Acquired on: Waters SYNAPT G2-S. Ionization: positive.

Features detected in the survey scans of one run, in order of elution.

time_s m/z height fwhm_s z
869 133.928 1.8e3 12 -
869 129.953 1.4e3 29 -
869 149.940 1.1e3 11 -
869 172.957 1.1e3 11 -
869 237.864 8.5e2 12 -
869 226.909 5.9e2 10 -
869 253.836 5.8e2 13 -
869 755.125 5.4e2 12 2
869 291.861 4.9e2 20 -
869 755.872 4.4e2 7 -
869 242.887 4.2e2 5 -
869 135.927 4.1e2 7 -
869 150.930 3.5e2 13 -
869 285.823 3.3e2 5 -
869 487.917 3.0e2 6 -
869 166.944 2.8e2 4 -
869 205.930 2.3e2 27 -
870 293.855 2.2e3 12 1
870 215.125 7.7e2 23 -
870 148.933 7.2e2 12 -
870 265.859 6.8e2 12 -
870 226.911 6.1e2 13 -
870 382.790 6.0e2 9 -
870 132.930 5.7e2 9 -
870 755.118 5.4e2 10 2
870 248.858 4.8e2 11 -
870 283.827 4.8e2 6 -
870 255.833 3.6e2 8 -
870 398.761 3.2e2 9 -
870 296.859 3.0e2 6 -
870 454.787 2.9e2 17 -
870 252.831 2.7e2 5 -
870 331.814 2.5e2 9 -
870 325.827 2.0e2 6 -
871 151.939 4.1e2 10 -
871 267.856 3.6e2 10 -
871 103.943 3.4e2 30 -
871 304.887 3.3e2 18 -
871 476.330 2.3e2 21 -
872 301.888 3.6e2 20 -
